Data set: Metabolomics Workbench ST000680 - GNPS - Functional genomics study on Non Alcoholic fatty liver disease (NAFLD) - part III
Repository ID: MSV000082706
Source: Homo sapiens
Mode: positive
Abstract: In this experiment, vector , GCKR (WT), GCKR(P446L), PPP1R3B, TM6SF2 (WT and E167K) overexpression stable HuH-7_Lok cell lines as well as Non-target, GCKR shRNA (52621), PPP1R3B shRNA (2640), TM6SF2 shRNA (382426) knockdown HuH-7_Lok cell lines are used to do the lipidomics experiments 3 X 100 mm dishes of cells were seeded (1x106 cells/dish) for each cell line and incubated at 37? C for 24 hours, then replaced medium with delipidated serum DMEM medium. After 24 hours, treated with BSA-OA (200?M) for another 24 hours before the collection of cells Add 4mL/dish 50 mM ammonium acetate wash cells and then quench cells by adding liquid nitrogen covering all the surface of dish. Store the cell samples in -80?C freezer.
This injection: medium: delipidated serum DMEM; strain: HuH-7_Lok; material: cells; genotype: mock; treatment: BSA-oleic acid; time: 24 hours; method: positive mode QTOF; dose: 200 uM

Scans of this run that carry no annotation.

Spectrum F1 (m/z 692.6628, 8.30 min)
m/z,Abundance
675.5832,91
674.6339,3
657.5724,100
656.5691,4
414.2683,7
413.2691,5
393.3282,27
392.3252,32
391.3225,14
341.2974,28
340.2933,48
339.2892,34
319.2952,5
318.2867,9
317.2836,5
301.2826,3
300.2769,5
299.2725,3

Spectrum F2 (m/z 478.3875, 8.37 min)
m/z,Abundance
478.3946,84
443.2746,1
167.9980,2
88.1133,100

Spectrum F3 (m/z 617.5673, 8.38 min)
m/z,Abundance
600.5560,6
599.5952,52
582.5427,100
581.5490,8
580.5410,10
344.3154,13
343.3094,22
342.3098,17
341.3036,7
316.2821,10
315.2788,24
314.2771,19
313.2768,9
279.2581,2
263.2599,4
262.2519,6
251.2582,8
250.2540,13

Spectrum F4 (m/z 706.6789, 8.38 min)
m/z,Abundance
704.3707,5
688.6920,4
670.5545,7
648.6232,3
630.6288,5
629.5711,4
341.3064,3
184.0733,23
60.0834,5
60.0665,5
59.0632,100

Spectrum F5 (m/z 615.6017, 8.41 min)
m/z,Abundance
598.5494,5
580.5380,100
579.5367,2
342.3089,20
341.3054,15
314.2778,17
313.2741,17

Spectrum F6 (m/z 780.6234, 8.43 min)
m/z,Abundance
780.6338,100
745.6345,2
721.5259,6
721.4688,4
720.5913,3
639.6010,56
597.4807,3
575.4987,4
563.4674,6
549.4872,4
547.4721,2
535.4292,4
521.4606,6
509.4174,6
493.4119,2
481.3905,4
184.0711,2
132.1382,5

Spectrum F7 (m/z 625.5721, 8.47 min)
m/z,Abundance
607.6129,100
607.5530,22
606.6102,6
605.6093,4
589.6031,8
343.3163,3
342.3087,7
341.3034,7
340.2918,7
339.2885,4
283.2841,2
267.2746,3
266.2751,10
265.2714,13
264.2689,6
238.2435,3
237.2420,4
236.2360,3

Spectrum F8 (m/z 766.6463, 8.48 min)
m/z,Abundance
766.6472,100
749.6047,9
749.5034,4
731.6049,5
731.5770,2
706.5463,3
684.5557,3
649.6482,1
631.6141,3
625.5186,44
577.5203,16
493.3893,19
467.3729,23
465.3597,2
391.3196,1
339.2885,4
119.0286,6
118.1232,3

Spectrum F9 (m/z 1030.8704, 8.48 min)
m/z,Abundance
1013.7832,14
1013.7541,5
1012.7887,11
723.4852,8
651.5406,8
640.5875,68
630.6151,8
625.5145,16
623.5686,7
605.5489,95
603.5389,33
577.5178,76
428.2519,8
391.2867,100
341.3063,20
339.2890,27
313.2698,8
149.0220,12

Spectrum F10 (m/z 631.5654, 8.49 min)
m/z,Abundance
629.5590,6
613.6107,44
601.6102,12
293.2839,8
283.2824,12
282.2780,17
265.2716,83
264.2684,100
253.2716,7
252.2682,12
247.2416,3
236.2365,3
135.1167,4
121.1011,3
95.0867,3

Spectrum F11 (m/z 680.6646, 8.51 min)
m/z,Abundance
680.6554,23
663.5796,7
663.4528,100
645.5679,14
607.3906,33
575.5019,19
551.3279,23
495.2643,20
439.2007,5
409.3315,22
381.2997,21
379.3103,3
378.3076,5
377.3055,2
343.3109,4
342.3071,7
341.3046,4
59.0633,6

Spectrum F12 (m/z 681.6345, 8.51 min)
m/z,Abundance
664.5763,3
664.4567,100
646.5736,4
608.3931,29
607.3896,3
576.5049,15
575.5031,2
552.3302,20
551.3269,5
496.2671,15
495.2652,6
440.2085,3
439.2023,2
410.3344,13
409.3302,8
382.3030,9
381.2998,8
59.0634,8

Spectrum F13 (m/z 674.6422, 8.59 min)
m/z,Abundance
674.6379,100
656.6343,99
638.6243,12
626.6135,2
308.2953,2
292.3017,1
290.2838,18
280.2634,2
264.2686,3
262.2535,14

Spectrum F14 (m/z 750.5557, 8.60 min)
m/z,Abundance
750.5600,100
748.1660,1
663.4417,1
662.6359,1
651.6486,2
650.6452,1
645.6352,1
644.6283,1
633.6371,1
631.6429,1
630.6272,1
102.1263,1
88.1127,10

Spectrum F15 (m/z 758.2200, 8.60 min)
m/z,Abundance
758.2191,100
756.1575,2
741.2004,1
503.1036,9
429.0893,7
415.0342,4
400.9893,1
355.0691,4
341.0175,8
326.9614,2
295.1000,1
281.0737,1
281.0518,13
267.0024,1
221.0898,2
207.0293,1
184.0730,10
147.0676,2

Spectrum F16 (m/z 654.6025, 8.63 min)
m/z,Abundance
654.6096,61
637.5787,5
636.6468,2
619.5647,100
381.3348,3
367.3203,5
355.3210,19
353.3065,4
341.3052,3
339.2901,17
327.2881,5
313.2744,3

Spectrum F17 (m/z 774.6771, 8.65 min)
m/z,Abundance
774.6694,100
714.5733,1
714.5439,2
714.5204,1
673.6171,1
633.5712,1
633.5519,1
448.3530,1
184.0728,17

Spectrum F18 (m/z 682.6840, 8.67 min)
m/z,Abundance
682.6783,92
680.4760,2
665.5940,13
665.4624,100
647.5851,26
619.6228,8
609.3976,20
608.3837,4
553.3344,14
552.3291,6
497.2695,6
496.2742,3
496.2530,3
383.3335,5
382.3361,4
340.2925,4
339.2967,2
59.0630,8

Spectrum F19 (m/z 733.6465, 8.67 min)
m/z,Abundance
733.6394,100
731.3268,1
716.5835,3
698.6082,2
698.5850,2
697.5681,1
656.6388,1
632.6359,5
628.5418,2
592.6335,2
592.6000,5
592.5458,1
185.0745,2
184.0725,17
102.1243,1
71.0630,1
59.0631,11

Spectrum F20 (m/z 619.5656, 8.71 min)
m/z,Abundance
617.6368,6
601.6130,82
589.6262,5
589.6006,8
283.2833,8
282.2785,14
269.2693,7
268.2632,16
265.2701,67
264.2677,89
253.2719,8
252.2674,16
251.2567,71
250.2528,100
238.2538,11

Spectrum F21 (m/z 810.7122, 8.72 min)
m/z,Abundance
810.7047,100
793.6874,28
775.6807,28
751.5220,32
627.5328,17
625.5134,7
605.5499,9
577.5170,16
575.4918,10
549.4863,47
547.4675,24
523.4628,8
521.4553,91
519.4391,13
495.4426,11
493.4234,24
448.3554,8
184.0717,33

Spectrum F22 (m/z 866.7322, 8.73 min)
m/z,Abundance
863.9369,1
848.7329,100
808.5797,2
807.6432,13
806.6197,2
725.6414,22
704.7030,3
704.6786,2
686.6794,44
683.6468,5
670.6887,2
668.6689,11
656.6721,2
439.4107,2
338.3386,2
320.3298,14
292.2999,3
184.0724,2

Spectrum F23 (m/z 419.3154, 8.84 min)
m/z,Abundance
419.3111,100
402.3630,7
402.3508,24
401.3261,16
378.1266,4
275.1891,8
275.1552,6
149.0219,43
127.1485,10
88.1105,1
85.0987,3
71.0897,9
57.0776,1

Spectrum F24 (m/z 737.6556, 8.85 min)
m/z,Abundance
720.5261,8
719.6016,4
702.6148,9
702.5744,11
660.6526,8
650.6424,37
649.5172,3
638.6376,3
632.6337,86
614.6391,3
455.3142,3
432.2832,3
264.2677,17
88.1137,100
59.0611,3

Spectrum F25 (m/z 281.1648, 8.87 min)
m/z,Abundance
281.1647,22
263.2344,1
239.1404,2
239.1197,1
207.0937,15
206.0897,7
205.0858,5
179.0868,1
151.0280,100
150.0262,67
149.0229,56
123.0349,4
122.0309,3
121.0279,5
93.0353,1
66.0471,1

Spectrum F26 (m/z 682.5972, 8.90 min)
m/z,Abundance
682.5916,100
673.6221,3
665.4533,61
664.6541,11
664.4454,3
647.5855,4
646.6346,3
609.3975,10
577.5180,30
553.3339,10
552.3483,3
497.2710,6
496.2739,6
411.3397,5
409.3293,22
385.3417,6
383.3133,26
381.2986,6

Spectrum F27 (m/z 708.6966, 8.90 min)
m/z,Abundance
691.5890,3
650.6427,2
632.6273,6
603.5331,58
575.5042,2
437.3619,3
409.3305,100
265.2516,4
264.2678,1
59.0633,14

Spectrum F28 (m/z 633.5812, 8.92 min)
m/z,Abundance
631.6105,3
615.6251,47
603.6227,14
369.3909,4
368.3884,2
283.2827,13
282.2794,16
265.2719,79
264.2683,100
253.2722,7
252.2677,11

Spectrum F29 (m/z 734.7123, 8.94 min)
m/z,Abundance
734.7126,100
717.6113,4
699.6240,4
658.6505,7
633.6361,6
615.6230,2
601.5330,2
601.5023,2
573.4974,2
547.4737,7
519.4432,6
517.4188,2
491.4164,6
463.3784,10
437.3646,6
435.3470,4
184.0727,25
59.0621,9

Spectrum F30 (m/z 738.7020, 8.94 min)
m/z,Abundance
703.5948,5
703.5433,7
694.6213,7
694.5980,5
672.6360,7
656.6386,13
651.6397,29
650.6408,27
633.6381,67
632.6328,81
615.6281,4
614.6287,5
368.3784,4
282.2816,4
265.2720,8
264.2684,27
89.1165,14
88.1126,100

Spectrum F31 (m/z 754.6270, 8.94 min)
m/z,Abundance
754.6318,68
736.6332,2
713.5829,2
713.4057,2
695.4607,7
672.6246,100
651.6559,8
633.6505,5
633.6190,2
632.6129,4
613.5357,2
613.5117,5
571.4659,8
549.5007,3
265.2642,2
264.2648,3
146.9806,2

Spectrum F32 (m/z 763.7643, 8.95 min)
m/z,Abundance
763.7609,100
761.2877,3
746.7174,11
676.6597,13
676.6364,3
659.6031,4
658.6871,3
658.6411,15
633.6410,5
578.5571,3
578.5171,7
447.3300,9
185.0750,10
184.0734,32
101.1073,4
88.1142,22
59.0632,30

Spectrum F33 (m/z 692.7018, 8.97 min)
m/z,Abundance
692.6968,100
675.6049,2
675.5800,2
674.6818,4
674.6545,3
657.5792,10
634.6558,2
577.5212,4
423.3805,2
414.2688,25
413.2631,17
369.3382,4
363.2872,1
341.3033,3
302.1432,6
301.1422,7
278.2829,1
59.0630,6

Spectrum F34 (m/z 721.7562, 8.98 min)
m/z,Abundance
721.7521,2
704.6248,16
686.6155,100
685.6149,2
450.4032,4
449.3962,2
448.3833,1
447.3788,1
422.3709,22
421.3680,17
340.2916,18
339.2887,20
313.2730,1
312.2590,1
311.2569,2
88.1132,2

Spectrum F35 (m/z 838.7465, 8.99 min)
m/z,Abundance
838.7404,97
821.7112,31
803.7084,42
653.5428,3
579.5238,5
578.5180,2
577.5163,18
576.5057,4
575.5019,27
565.4786,3
551.4946,6
550.4943,5
549.4843,100
548.4737,3
547.4702,29
539.4645,4
523.4710,6
521.4536,52

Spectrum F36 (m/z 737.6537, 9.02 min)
m/z,Abundance
737.6446,100
720.5202,17
702.5883,16
679.7072,3
678.6689,8
664.6475,3
650.6409,3
646.6494,10
636.6547,8
632.6350,11
437.3524,3
411.3438,3
410.3334,3
278.2835,4
264.2754,3
88.1125,10
74.0980,3
59.0630,16

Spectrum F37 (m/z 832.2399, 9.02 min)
m/z,Abundance
832.2383,100
773.5137,1
772.6224,2
772.5882,1
577.1066,2
575.4850,1
503.1029,3
429.0844,2
415.0362,2
400.9834,1
355.0679,22
341.0187,2
281.0503,7
267.0014,2
221.0829,4
207.0385,1
184.0722,4
147.0643,1

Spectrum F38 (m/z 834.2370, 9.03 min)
m/z,Abundance
834.2404,100
817.6898,4
799.6824,9
603.5380,7
591.4960,3
589.4830,3
577.5217,7
575.5024,16
563.4695,17
549.4872,7
547.4680,6
537.4537,4
535.4388,26
523.4717,3
357.0675,7
356.0709,5
355.0717,9
281.0511,4

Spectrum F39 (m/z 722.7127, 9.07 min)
m/z,Abundance
705.6185,11
705.4885,2
704.6978,3
687.6173,39
646.6392,2
617.5518,3
603.5344,40
522.5206,4
451.3789,5
437.3598,2
423.3513,100
409.3312,2
265.2538,2
245.1911,4
177.1653,2
149.1306,3
135.1163,2
59.0629,10

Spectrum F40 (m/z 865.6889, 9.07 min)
m/z,Abundance
865.6980,100
848.7405,12
830.7294,26
812.7195,2
604.5375,3
603.5329,1
602.5209,2
601.5174,1
578.5195,2
577.5155,1
576.5059,33
575.5022,15
574.4907,2
566.4794,1
550.4914,3
549.4877,2
548.4737,20
547.4725,10

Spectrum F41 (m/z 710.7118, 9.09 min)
m/z,Abundance
710.7045,100
693.6364,4
675.6154,33
549.4864,2
521.4562,14
493.4258,36
467.4143,6
465.3903,11
439.3782,15
424.3875,2
423.3565,3
411.3529,9
409.3656,2
369.3504,2
341.3006,2
340.2913,4
339.2906,2
59.0622,5

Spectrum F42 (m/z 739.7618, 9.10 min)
m/z,Abundance
739.7632,100
722.6964,21
722.5804,2
704.5914,8
652.6625,18
651.6683,2
595.4631,2
567.4213,3
522.5310,8
511.3826,2
88.1127,21
59.0626,5

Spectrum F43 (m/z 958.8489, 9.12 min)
m/z,Abundance
923.7993,3
923.7577,6
905.7586,3
900.7363,100
898.6288,2
798.6309,2
680.4801,12
663.4518,44
641.5127,4
629.5440,2
607.3918,7
603.5372,5
551.3363,3
184.0743,8
88.1128,8

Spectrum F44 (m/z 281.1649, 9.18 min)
m/z,Abundance
281.1626,24
239.1564,1
207.0926,16
206.0877,8
205.0854,5
198.1193,1
151.0281,100
150.0262,80
149.0229,56
123.0334,3
122.0325,4
121.0268,3

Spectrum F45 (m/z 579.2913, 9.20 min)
m/z,Abundance
579.2938,17
301.1407,100

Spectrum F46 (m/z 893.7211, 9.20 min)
m/z,Abundance
893.7286,100
876.7676,14
858.7581,17
840.7283,1
611.4635,1
605.5356,1
604.5346,16
603.5312,9
602.5243,1
594.5149,4
593.5125,2
578.5176,1
577.5098,1
576.5054,24
575.4996,14
574.4906,1
340.2927,1
339.2885,1

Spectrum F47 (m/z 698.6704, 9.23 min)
m/z,Abundance
681.6272,9
663.6197,100
662.6194,4
661.6036,2
640.6291,5
509.4591,2
495.4361,2
481.4239,4
467.4124,3
453.3967,4
452.4198,2
425.3868,23
424.3867,22
423.3831,8
315.2780,8
314.2758,18
313.2746,12
286.2457,2

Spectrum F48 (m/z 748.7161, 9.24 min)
m/z,Abundance
748.7082,100
731.6478,6
730.7098,38
713.6358,12
680.6260,4
540.5362,6
522.5413,4
522.5193,14
512.5011,4
502.4999,5
494.4973,8
493.4279,14
479.4085,17
477.3931,4
449.3640,4
425.3802,5
264.2696,7
184.0724,6

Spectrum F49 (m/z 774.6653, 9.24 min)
m/z,Abundance
774.6700,100
772.2792,7
757.6525,18
756.7275,46
756.6907,12
739.6478,16
633.5806,11
559.4655,5
538.5159,15
520.5082,45
518.4984,6
510.4913,9
503.4026,7
494.4934,12
492.4768,19
423.3726,6
369.3514,7
184.0733,25

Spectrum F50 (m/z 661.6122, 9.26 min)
m/z,Abundance
643.6516,65
631.6593,12
377.3978,12
376.3929,7
369.3909,5
349.3495,4
321.3333,4
311.3130,12
310.3105,13
293.3028,87
292.2998,100
281.3046,7
280.2993,9
265.2730,11
264.2678,18

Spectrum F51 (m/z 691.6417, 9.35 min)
m/z,Abundance
413.2647,100
301.1381,34
300.1940,1

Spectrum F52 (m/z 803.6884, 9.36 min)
m/z,Abundance
785.7759,2
785.7520,5
785.7194,4
784.7599,3
750.4828,2
743.6065,5
743.5751,7
702.6069,1
578.5353,2
502.4941,1
433.3524,1
433.3324,2
413.2643,100
405.3044,2
321.2149,1
184.0702,2
59.0624,7

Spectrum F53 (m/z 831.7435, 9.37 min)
m/z,Abundance
831.7354,100
814.7243,28
814.6429,1
813.7585,1
813.7301,2
604.5397,1
577.5178,13
576.5058,1
575.5027,11
560.5013,2
558.4976,1
551.5068,1
549.4863,12
534.4871,15
532.4738,15
532.4032,1
506.4566,2
265.2491,1

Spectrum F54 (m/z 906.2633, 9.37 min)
m/z,Abundance
906.2538,100
889.7624,2
871.7803,2
871.7494,2
870.7539,5
605.5219,1
604.5450,2
603.5388,4
589.5212,4
588.4998,1
503.1048,2
429.0905,16
355.0707,13
341.0172,4
281.0504,4
221.0834,3
207.0321,1
59.0627,2

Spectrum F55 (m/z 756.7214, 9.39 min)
m/z,Abundance
756.7153,100
738.6987,11
697.5112,5
697.4616,4
696.5962,1
696.5734,7
615.5288,6
573.4728,2
502.4975,12
474.4770,2
474.4528,2
383.3423,1
372.3603,4
337.2482,2
264.2700,12
262.2509,3
236.2337,2
184.0715,11

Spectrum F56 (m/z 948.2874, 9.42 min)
m/z,Abundance
948.2881,100
945.7693,1
931.6094,2
912.8254,2
890.7476,1
889.7053,2
888.5648,2
884.7634,1
764.7097,1
665.5278,2
627.5271,2
604.5338,3
603.5310,2
602.5281,3
602.5008,2
601.5205,3
575.4973,2
59.0626,5

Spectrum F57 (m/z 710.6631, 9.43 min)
m/z,Abundance
710.6572,52
693.6394,6
675.6251,100
451.4174,5
439.4154,1
437.3976,15
425.3954,2
423.3884,2
411.3833,12
367.3248,1
363.3658,1
339.2891,10
327.2908,2
313.2733,13
299.2584,4

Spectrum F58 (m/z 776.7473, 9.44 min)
m/z,Abundance
759.6508,13
758.7299,80
575.5005,13
573.4841,14
561.4869,18
547.4692,15
545.4557,12
540.5389,23
533.4542,32
522.5215,100
519.4375,26
512.5015,13
507.4378,12
505.4233,63
494.4902,58
491.4102,19
479.4061,22
477.3917,27

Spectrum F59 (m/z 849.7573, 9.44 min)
m/z,Abundance
849.7472,100
832.7603,4
831.7800,3
831.7395,13
767.6368,2
767.5898,3
762.5930,2
604.5371,2
590.5139,4
589.5159,3
578.5180,7
577.5148,75
576.5212,4
576.4825,3
575.5023,21
550.5013,4
550.4515,3
549.4832,29

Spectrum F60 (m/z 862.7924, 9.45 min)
m/z,Abundance
845.7119,43
844.7507,4
827.7045,13
617.5079,6
605.5439,9
604.5424,5
603.5312,58
593.5021,6
591.4954,23
589.4781,41
577.5172,69
575.5030,50
573.4872,5
565.4789,6
563.4652,100
549.4836,24
547.4681,8
517.4243,12

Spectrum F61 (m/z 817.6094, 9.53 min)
m/z,Abundance
817.6044,37
800.7555,3
800.6874,12
574.4895,6
573.4834,4
563.5174,6
562.5201,3
549.4901,6
548.4763,16
547.4693,11
546.4581,10
545.4648,3
545.4425,4
535.4897,100
534.4846,60
519.4361,3
309.2731,3
184.0716,3

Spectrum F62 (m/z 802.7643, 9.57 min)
m/z,Abundance
802.7565,100
785.6597,2
784.7514,29
561.4872,2
559.4687,2
548.5385,2
547.4699,4
540.5349,9
538.5185,8
533.4529,3
531.4396,4
522.5232,24
520.5082,20
505.4198,2
504.5119,2
502.4976,4
284.2932,3
264.2676,3

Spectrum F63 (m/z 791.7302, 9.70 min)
m/z,Abundance
774.6685,9
576.5057,14
574.4900,21
573.4872,7
550.4907,18
549.4877,7
548.4746,33
547.4720,15
546.4600,24
545.4552,11
522.4590,100
521.4560,57
520.4441,41
519.4404,22
518.4280,6
494.4296,9
492.4128,22
491.4098,13

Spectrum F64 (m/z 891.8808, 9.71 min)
m/z,Abundance
874.7264,54
856.7366,12
622.4901,81
621.4850,36
620.4735,38
619.4719,15
618.5170,12
604.5369,91
603.5352,39
592.4996,88
591.4958,50
578.5191,19
577.5167,12
576.5048,23
574.4908,12
546.4584,100
545.4561,65
311.2538,12

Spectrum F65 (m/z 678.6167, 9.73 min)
m/z,Abundance
661.5985,35
661.5626,65
661.4830,32
661.4570,43
661.4428,47
660.6816,29
660.6636,78
580.5490,37
409.3739,64
407.3604,26
369.3563,100
291.2305,34
217.1936,34
189.1668,26
184.0720,32
177.1151,25
149.1300,35
135.1202,29

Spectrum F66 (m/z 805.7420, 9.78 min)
m/z,Abundance
787.7719,71
576.5041,7
562.4886,10
549.5389,7
548.4742,10
541.5377,47
540.5348,27
536.4738,7
534.4590,18
533.4539,10
523.5267,100
522.5231,64
520.4437,6
508.4431,7
506.4272,9
505.5160,11
504.5118,7
284.2947,10

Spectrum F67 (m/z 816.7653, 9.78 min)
m/z,Abundance
799.6794,15
781.6688,4
601.5167,4
599.5001,6
575.5013,31
573.4856,32
571.4705,10
549.4872,19
547.4690,100
545.4541,64
543.4392,4
521.4551,12
519.4395,16
517.4234,30
495.4390,4
493.4238,20
339.2882,4
311.2574,7

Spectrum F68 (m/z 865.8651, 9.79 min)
m/z,Abundance
848.7682,33
848.7266,33
797.6658,56
783.6566,24
606.5558,60
592.5072,44
578.5189,100
577.5140,65
576.5195,30
575.5105,24
566.4843,54
565.4826,23
552.5005,35
551.4995,22
549.4769,28
521.4554,92
519.4380,25
88.1127,38

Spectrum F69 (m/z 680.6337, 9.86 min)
m/z,Abundance
680.6298,14
663.4537,100
607.3891,33
551.3278,23
495.2627,20
439.2049,5
409.3839,7
259.2397,1
217.1940,1

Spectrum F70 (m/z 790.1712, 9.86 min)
m/z,Abundance
753.7360,4
649.5245,9
605.5589,3
605.5320,3
573.4800,8
551.5043,4
549.4763,9
547.4636,35
545.4717,4
545.4434,9
523.4643,15
521.4564,100
519.4406,19
517.4354,8
517.4133,10
491.4124,11
235.1987,4
184.0720,20

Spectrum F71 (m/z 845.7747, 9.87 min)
m/z,Abundance
828.7111,48
604.5360,48
603.5321,19
602.5186,19
578.5138,14
577.5101,21
576.5041,87
575.4995,55
574.4916,100
573.4850,53
563.5221,50
562.5187,24
550.4893,21
549.4820,17
548.4763,50
547.4689,32
546.4588,53
545.4538,31

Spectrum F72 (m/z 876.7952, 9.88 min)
m/z,Abundance
876.7888,100
859.7687,1
789.6318,1
789.5996,1
620.5398,1
605.5262,1
603.5108,12
591.5494,1
591.5083,1
589.5148,1
578.5210,1
577.5180,9
575.4993,2
563.5015,1
551.5064,3
477.3580,2
102.1281,13
88.1134,1

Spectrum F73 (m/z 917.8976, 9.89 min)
m/z,Abundance
917.9010,100
901.7851,12
900.7777,25
883.7770,6
882.7574,12
812.7755,6
619.5279,18
618.5152,21
617.5117,12
604.5377,42
603.5360,37
601.5252,7
600.4988,7
578.5173,24
577.5148,18
573.4869,12
339.2876,6
88.1125,10

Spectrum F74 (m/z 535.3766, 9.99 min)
m/z,Abundance
535.3777,100
517.3879,2
517.3586,2
507.3915,2
503.3534,2
285.2461,3
263.1403,1
251.1226,1
245.1302,1
241.1898,1
237.1148,2
215.1775,2
197.0794,24
181.0789,1
175.1438,1
135.1147,1
133.0995,2
121.1009,2
